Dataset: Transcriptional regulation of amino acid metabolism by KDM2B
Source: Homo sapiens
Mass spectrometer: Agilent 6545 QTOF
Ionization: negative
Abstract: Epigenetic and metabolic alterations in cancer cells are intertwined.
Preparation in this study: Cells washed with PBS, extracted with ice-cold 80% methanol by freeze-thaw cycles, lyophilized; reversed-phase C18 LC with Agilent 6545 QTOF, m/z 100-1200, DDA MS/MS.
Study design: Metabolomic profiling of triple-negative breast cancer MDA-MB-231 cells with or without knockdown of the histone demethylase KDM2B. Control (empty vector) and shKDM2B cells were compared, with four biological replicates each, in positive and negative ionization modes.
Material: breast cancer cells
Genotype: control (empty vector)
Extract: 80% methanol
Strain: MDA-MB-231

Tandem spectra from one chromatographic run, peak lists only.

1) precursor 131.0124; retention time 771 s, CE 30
52.3319	0.88
55.4203	0.87
57.5052	0.93
68.9964	1.00
71.0339	0.83
78.9275	0.88

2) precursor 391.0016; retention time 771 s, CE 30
77.0867	0.02
129.0324	0.03
216.9874	0.04
244.9830	0.05
262.9948	0.03
264.9924	0.07
266.9876	1.00
267.9880	0.04
286.9929	0.54
290.9843	0.12
307.0000	0.06
330.9828	0.07
350.9911	0.08
370.9923	0.03
391.0024	0.03

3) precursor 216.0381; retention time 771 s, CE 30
65.0022	0.01
85.0125	0.02
86.0085	0.13
87.0052	0.05
113.0031	0.01
116.9946	0.01
131.0123	0.02
133.0105	0.01
143.0348	0.01
152.9959	0.02
166.9917	0.02
171.0303	0.03
176.9971	0.02
197.0032	0.05
198.0274	0.03
199.0224	0.05
216.0385	1.00

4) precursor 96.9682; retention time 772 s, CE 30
55.9099	0.02
78.9574	1.00
79.9557	0.06

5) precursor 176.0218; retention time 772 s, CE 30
53.0330	0.03
61.0499	0.02
78.9574	0.05
92.9946	0.17
96.0252	0.02
100.9545	0.03
113.0008	0.15
115.0190	0.03
118.9648	0.09
130.0167	0.04
131.0137	0.06
146.9609	1.00
147.9630	0.06
154.9915	0.05
160.9758	0.08
176.0229	0.06

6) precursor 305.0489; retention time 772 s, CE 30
129.0199	0.04
130.0164	0.20
131.0115	0.11
154.9915	0.05
173.0268	0.34
174.0241	1.00
175.0193	0.48
201.0132	0.04
216.9902	0.13
218.0311	0.04
220.9830	0.05
224.9971	0.04
243.0308	0.10
244.0249	0.10
244.9825	0.31
261.0413	0.11
262.0391	0.16
264.9911	0.36
284.9968	0.18
286.0405	0.11
287.0389	0.54
288.0334	0.46

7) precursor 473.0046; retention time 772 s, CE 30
134.0231	0.08
211.1738	0.07
278.9886	0.09
298.9918	0.10
300.9927	0.09
328.9812	1.00
344.9819	0.09
348.9896	0.42
368.9942	0.09
392.9826	0.09

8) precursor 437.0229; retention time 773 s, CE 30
123.0277	0.07
266.9880	0.26
272.9958	1.00
288.9914	0.11
293.0021	0.81
313.0111	0.35
316.9871	0.12
332.9793	0.19
336.9919	0.21
356.9858	0.08

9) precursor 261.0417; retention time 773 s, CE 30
129.0199	0.25
130.0166	1.00
131.0123	0.62
216.0387	0.03
217.0357	0.17
218.0309	0.27
219.0266	0.03
243.0307	0.09
244.0291	0.09
261.0432	0.09

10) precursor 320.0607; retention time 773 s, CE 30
130.0153	0.23
131.0123	0.40
174.0238	0.67
175.0189	1.00
188.0394	0.58
189.0364	0.48
204.9881	0.25
214.9942	0.29
216.9905	0.34
231.0050	0.27
232.9821	0.55
236.9934	0.32
238.9923	0.33
240.9882	0.32
254.9865	0.35
260.9957	0.54
278.9818	0.88
281.0062	0.26
288.0339	0.32
298.9918	0.35
300.9927	0.48
302.0509	0.75

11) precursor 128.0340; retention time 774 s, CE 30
53.3114	0.39
54.2700	0.36
64.1975	0.38
97.7153	0.63
116.9010	0.44
125.7688	0.40
128.0344	1.00

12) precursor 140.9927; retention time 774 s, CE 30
56.7918	0.52
59.2761	0.45
70.9465	1.00

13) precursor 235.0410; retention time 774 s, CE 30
93.0917	0.04
102.0037	0.20
102.9998	1.00
104.0196	0.07
105.0158	0.05
128.9948	0.05
131.0123	0.10
150.9999	0.08
158.0108	0.09
159.0086	0.19
166.9917	0.08
170.9857	0.08
173.0270	0.05
174.0243	0.12
175.0193	0.07
188.0394	0.12
189.0362	0.29
191.1068	0.21
194.9863	0.18
214.9943	0.40
217.0328	0.31
218.0305	0.46

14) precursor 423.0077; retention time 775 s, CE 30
60.9671	0.05
91.9714	0.04
166.1557	0.06
180.9715	0.05
278.9879	0.73
296.9962	0.05
298.9911	1.00
318.9987	0.21
342.9850	0.06
362.9911	0.06

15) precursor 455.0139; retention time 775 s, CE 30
69.9904	0.26
75.9146	0.06
76.9694	0.05
100.8795	0.05
146.9221	0.05
275.9376	0.06
283.0005	0.07
290.9865	0.84
291.9922	0.08
310.9925	1.00
311.9991	0.09
330.9996	0.50
351.0036	0.11
354.9854	0.08
374.9894	0.06
394.9850	0.07
416.0600	0.06

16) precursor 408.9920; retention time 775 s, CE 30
72.0880	0.04
134.8882	0.04
235.0297	0.06
245.0012	0.11
254.9865	0.06
265.0088	0.10
282.9779	0.05
302.9837	0.06
304.9836	1.00
308.9789	0.05
324.9884	0.08
328.9814	0.10
348.9913	0.08
368.9808	0.06
388.9935	0.09
408.9873	0.07

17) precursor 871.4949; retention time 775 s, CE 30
69.0171	0.76
137.9730	0.79
178.2162	0.88
380.9554	0.98
731.8508	0.87
741.1210	0.88
812.0515	1.00

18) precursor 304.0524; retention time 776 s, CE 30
59.0236	0.11
129.0199	0.11
130.0167	0.25
154.9915	0.09
172.0318	0.12
173.0267	0.96
174.0240	1.00
175.0188	0.22
198.9984	0.07
216.9901	0.29
220.9830	0.08
243.0308	0.09
244.9824	0.33
254.9865	0.07
260.0464	0.11
261.0441	0.25
264.9908	0.45
282.9825	0.20
283.9829	0.11
284.9981	0.21
286.0408	0.57
287.0390	0.80

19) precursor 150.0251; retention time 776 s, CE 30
72.0283	0.06
104.0196	0.56
105.0159	1.00
122.9514	0.06
130.0149	0.36
131.0127	0.71

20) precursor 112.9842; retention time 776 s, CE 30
55.8362	0.02
68.9942	1.00
69.8175	0.10
80.0507	0.02
112.9848	0.03

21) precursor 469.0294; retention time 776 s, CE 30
70.9822	0.13
71.9529	0.07
229.0427	0.07
264.9924	0.11
278.9842	0.18
284.9977	0.52
304.9998	1.00
316.9818	0.11
325.0119	0.51
328.9871	0.09
344.9759	0.16
408.9952	0.09

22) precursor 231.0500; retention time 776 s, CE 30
58.9467	0.02
86.0093	0.06
87.0052	0.05
99.9243	0.02
100.0248	0.02
101.0209	0.02
102.0036	0.02
115.9194	0.02
116.9946	0.02
130.9910	0.02
139.1238	0.02
146.0811	0.02
170.9857	0.02
182.9855	0.05
187.0941	0.02
190.9922	0.09
210.9993	0.11
231.0517	1.00

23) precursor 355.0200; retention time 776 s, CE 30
72.9497	0.12
117.0630	0.10
170.9879	0.10
204.9881	0.29
210.9996	0.55
216.9905	0.11
228.9901	0.27
231.0053	0.95
242.9841	0.16
248.9960	0.24
251.0132	0.26
254.9865	0.15
264.9883	0.14
266.9854	0.61
270.9797	0.32
274.9968	0.26
286.9935	0.10
294.9787	1.00
306.9796	0.13
314.9849	0.65
334.9958	0.50
353.1906	0.10

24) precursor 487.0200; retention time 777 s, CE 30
60.9446	0.05
103.0781	0.07
175.0567	0.06
300.9877	0.07
302.9884	0.60
316.9818	0.07
322.9915	1.00
323.9960	0.06
324.9551	0.06
328.0834	0.06
342.9970	0.51
363.0042	0.16
366.9855	0.07
386.9856	0.07
406.9941	0.09

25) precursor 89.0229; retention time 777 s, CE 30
59.0120	0.06
65.0888	0.05
71.9657	0.12
86.0183	0.05
89.0233	1.00

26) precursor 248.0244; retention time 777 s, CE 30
102.9997	0.08
112.9837	0.06
130.0167	0.13
131.0125	0.21
173.0267	0.18
174.0242	0.60
175.0194	0.46
177.0910	0.08
178.9927	0.06
188.9945	0.06
198.9984	0.05
201.0213	0.13
202.0198	0.80
203.0148	0.56
206.9875	0.06
217.0340	0.26
218.0309	1.00
219.0264	0.51
220.0296	0.07
221.0267	0.07
226.9918	0.10
228.9901	0.22

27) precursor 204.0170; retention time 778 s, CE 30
129.0197	0.04
130.0166	0.21
131.0123	0.20
157.0152	0.11
158.0108	1.00
159.0083	0.91
174.0242	0.03
175.0186	0.03

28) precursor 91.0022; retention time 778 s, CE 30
51.9225	0.90
52.9327	0.84
55.0113	0.70
58.0874	0.72
69.9560	0.90
72.9461	0.95
77.8903	0.83
79.1020	0.90
83.0208	1.00
85.0147	0.93

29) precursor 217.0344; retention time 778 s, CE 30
60.9942	0.01
70.0026	0.03
86.0086	0.07
87.0051	0.07
121.0685	0.01
130.0167	0.01
139.9539	0.01
144.0314	0.02
171.0303	0.02
172.0272	0.06
197.0032	0.02
199.0223	0.02
200.0205	0.04
217.0329	1.00

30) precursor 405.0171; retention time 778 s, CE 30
69.9585	0.41
231.0050	0.07
240.9918	0.24
254.9851	0.38
256.9832	0.07
260.9953	0.90
276.9884	0.14
278.9842	0.15
281.0021	1.00
301.0075	0.19
304.9845	0.08
316.9871	0.13
321.0131	0.07
324.9940	0.19
344.9759	0.09
349.1769	0.07
364.9932	0.13
385.0003	0.07

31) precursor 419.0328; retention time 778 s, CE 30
228.9901	0.28
234.9990	0.16
248.9960	0.19
255.0050	1.00
266.9880	0.40
275.0092	0.80
278.9886	0.18
290.9868	0.17
294.9821	0.78
298.9967	0.19
310.9927	0.17
314.9895	0.58
318.9771	0.18
334.9940	0.16
338.9837	0.21
358.9903	0.15
378.9813	0.27
399.0064	0.15

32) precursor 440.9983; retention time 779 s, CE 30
72.0793	0.06
147.1149	0.05
212.9989	0.06
266.9880	0.18
277.0102	0.06
316.9811	1.00
336.9919	0.19
340.9875	0.15
360.9921	0.07
380.9907	0.06

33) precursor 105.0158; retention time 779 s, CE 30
94.6916	1.00
95.7402	0.95

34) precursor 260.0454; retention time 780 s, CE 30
128.0235	0.05
129.0198	0.58
130.0166	1.00
131.0123	0.28
216.0385	0.10
217.0329	0.29
218.0309	0.12
240.9882	0.02
242.0347	0.08
243.0308	0.13
260.0465	0.08

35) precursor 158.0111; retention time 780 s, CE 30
68.9943	0.02
86.0093	0.03
87.0052	0.03
89.0233	0.03
97.0644	0.02
102.9869	0.06
114.9877	0.11
129.0198	0.11
130.0166	1.00
131.0122	0.90
133.9467	0.03
137.0020	0.02
149.0237	0.03
149.8502	0.03
158.0105	0.21

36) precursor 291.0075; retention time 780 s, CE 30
108.9887	0.13
129.0199	0.16
130.0154	0.86
131.0123	1.00
144.0314	0.25
145.0282	0.91
154.9915	0.17
159.0445	0.14
162.9978	0.14
166.9917	0.17
186.9967	0.85
204.9881	0.36
207.0044	0.37
217.0329	0.23
218.0311	0.28
223.0002	0.17
227.0113	0.17
230.9883	0.21
244.0257	0.25
250.9943	0.25
262.0386	0.17
270.9770	0.78

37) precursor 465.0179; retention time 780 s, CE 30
57.9257	0.15
69.9650	1.00
125.9697	0.17
261.0157	0.45
264.0823	0.17
268.1795	0.15
272.9964	0.26
281.0196	0.49
300.9927	0.98
320.9980	0.90
340.9994	0.53
384.9931	0.24

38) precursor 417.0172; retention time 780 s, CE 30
129.9843	0.13
226.9918	0.16
228.9901	0.23
248.9960	0.26
266.9880	0.16
271.0009	0.14
272.9957	1.00
288.9914	0.15
290.9868	0.24
293.0029	0.53
316.9871	0.27
336.9919	0.25
356.9794	0.49
376.9879	0.27
396.9956	0.15

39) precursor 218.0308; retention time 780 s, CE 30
70.8819	0.01
86.0086	0.02
87.0051	0.06
131.0123	0.01
144.0314	0.01
145.0285	0.01
172.0278	0.03
173.0246	0.04
198.9984	0.01
200.0195	0.02
201.0159	0.02
218.0311	1.00

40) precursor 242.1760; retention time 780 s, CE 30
146.9609	0.01
174.9556	0.01
181.1588	0.16
182.1619	0.01
198.1859	0.01
224.1642	0.04
225.1509	0.42
226.1539	0.03
242.1778	1.00

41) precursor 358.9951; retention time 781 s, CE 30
121.1634	0.06
210.9993	0.05
250.9943	0.10
254.9859	1.00
271.0009	0.07
274.9924	0.22
278.9842	0.26
290.9868	0.10
298.9887	0.28
314.0319	0.08
315.0319	0.07
315.3076	0.06
317.9905	0.09
318.9825	0.20
338.9840	0.26
350.3682	0.05
358.9903	0.24

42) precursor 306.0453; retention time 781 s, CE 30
130.0164	0.14
131.0124	0.27
173.0268	0.12
174.0242	0.87
175.0192	1.00
216.9908	0.08
218.0311	0.05
219.0269	0.04
226.9951	0.03
243.0308	0.05
244.0257	0.14
244.9827	0.12
246.9994	0.03
261.0437	0.03
262.0385	0.17
263.0352	0.10
264.9904	0.12
266.9866	0.33
284.9979	0.06
287.0393	0.24
288.0335	0.64
289.0329	0.23

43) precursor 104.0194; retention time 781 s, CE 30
51.9995	0.68
55.9234	0.67
72.1333	1.00
78.0189	0.79

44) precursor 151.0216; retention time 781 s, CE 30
72.9491	0.06
104.0196	0.16
105.0158	1.00
130.0153	0.19
131.0123	0.45

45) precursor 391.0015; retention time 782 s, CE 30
122.0512	0.04
144.9904	0.04
154.1240	0.04
164.9334	0.05
216.9905	0.05
244.9830	0.05
254.9865	0.06
264.9883	0.06
266.9875	1.00
267.9880	0.07
282.9779	0.05
286.9933	0.73
290.9868	0.12
302.9837	0.08
304.9794	0.07
306.9949	0.04
310.9979	0.06
330.9771	0.08
350.9848	0.08
370.9923	0.07

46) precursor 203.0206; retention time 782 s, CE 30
129.0198	0.08
130.0168	0.19
157.0153	0.33
158.0108	1.00
174.0243	0.03
182.9856	0.03

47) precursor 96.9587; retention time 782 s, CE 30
71.4966	0.02
78.9574	0.66
79.9557	0.05
96.9584	1.00

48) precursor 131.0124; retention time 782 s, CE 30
56.2757	0.92
109.2211	0.87
131.0123	1.00

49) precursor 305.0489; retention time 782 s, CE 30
129.0199	0.04
130.0168	0.15
131.0123	0.11
134.0246	0.03
154.9915	0.04
173.0267	0.36
174.0242	1.00
175.0193	0.42
178.9927	0.03
216.9906	0.13
218.0311	0.05
220.9830	0.03
243.0308	0.06
244.0290	0.09
244.9827	0.25
261.0424	0.09
262.0385	0.15
264.9912	0.25
284.9979	0.08
286.0409	0.12
287.0391	0.54
288.0331	0.47

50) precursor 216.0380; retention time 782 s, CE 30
85.0125	0.04
86.0086	0.13
87.0052	0.04
88.0232	0.02
107.0938	0.01
113.0031	0.02
133.0091	0.02
143.0348	0.02
152.9959	0.02
153.1270	0.02
171.0306	0.07
171.1385	0.05
194.9862	0.02
197.0032	0.04
198.0274	0.02
199.0224	0.05
216.0385	1.00

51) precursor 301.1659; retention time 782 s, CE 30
83.0488	1.00
127.0385	0.20
145.0490	0.29
164.9957	0.09
169.0075	0.06
173.1177	0.96
174.1202	0.07
176.9971	0.06
194.9888	0.07
197.0032	0.15
216.9874	0.14
221.0017	0.11
232.9821	0.28
236.9934	0.11
239.1641	0.11
240.9882	0.35
252.9900	0.10
260.9957	0.38
274.3405	0.07
280.9838	0.32
283.1541	0.12
301.1665	0.76

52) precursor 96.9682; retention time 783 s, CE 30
78.9574	1.00
79.9557	0.06

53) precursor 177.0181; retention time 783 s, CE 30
73.0715	0.09
78.9574	0.27
87.0052	0.10
92.9946	1.00
113.0006	0.88
115.0190	0.18
130.0167	0.19
131.0135	0.53
132.0116	0.46
137.1055	0.13
147.9648	0.14
177.0173	0.48

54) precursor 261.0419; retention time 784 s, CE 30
129.0198	0.26
130.0166	1.00
131.0123	0.61
216.0389	0.03
217.0358	0.16
218.0310	0.26
219.0266	0.04
243.0309	0.10
244.0289	0.10
261.0433	0.09

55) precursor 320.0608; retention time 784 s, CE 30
118.9919	0.30
130.0167	0.27
174.0242	0.82
175.0197	1.00
182.9856	0.30
188.0394	0.53
189.0364	0.42
204.9909	0.26
216.9874	0.35
232.9824	0.33
236.9969	0.29
238.9923	0.34
240.9882	0.36
254.9865	0.58
258.9995	0.30
260.9971	0.62
276.0550	0.25
278.9860	0.84
281.0017	0.48
298.9918	0.38
300.9877	0.27
302.0484	0.67

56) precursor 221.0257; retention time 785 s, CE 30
58.9931	0.04
89.0036	0.27
92.9947	0.05
113.0008	0.05
130.0167	0.05
131.0127	0.17
137.0005	0.04
145.0285	0.08
154.9915	0.12
155.9809	0.03
174.0242	0.32
175.0190	1.00
176.0184	0.12
185.8743	0.04
191.0141	0.08
192.9899	0.04
200.9970	0.06

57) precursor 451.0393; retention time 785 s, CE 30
79.9787	0.11
246.9994	0.32
267.0050	0.70
278.9842	0.24
287.0129	1.00
298.9918	0.14
306.9796	0.93
310.9979	0.14
326.9870	0.47
330.9999	0.15
344.9759	0.16
346.9963	0.34
351.0036	0.22
390.9804	0.20
401.0859	0.14
430.9958	0.13

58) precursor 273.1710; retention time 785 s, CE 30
59.0125	0.20
116.9946	0.04
128.0235	0.04
129.0197	0.30
130.0168	0.24
143.0348	0.13
144.0314	0.10
169.0075	0.12
189.0142	0.06
193.1604	0.07
204.9881	0.07
211.1704	0.34
212.9989	0.07
213.1493	1.00
214.1535	0.04
230.0555	0.11
231.0516	0.07
232.9857	0.40
252.9894	0.30
255.1604	0.13
273.1716	0.52

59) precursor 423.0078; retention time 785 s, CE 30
68.0911	0.04
248.9960	0.06
254.9826	0.05
278.9879	0.74
298.9908	1.00
314.9895	0.08
318.9979	0.25
322.9971	0.08
334.9940	0.05
342.9850	0.13
362.9911	0.13
383.0018	0.09
402.9974	0.07
423.0040	0.06

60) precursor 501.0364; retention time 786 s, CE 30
79.0400	0.12
276.9927	0.16
290.9868	0.31
296.9957	0.58
310.9927	0.18
317.0038	1.00
328.9814	0.20
337.0102	0.59
356.9794	0.41
376.9809	0.18
401.0021	0.16
421.7443	0.12
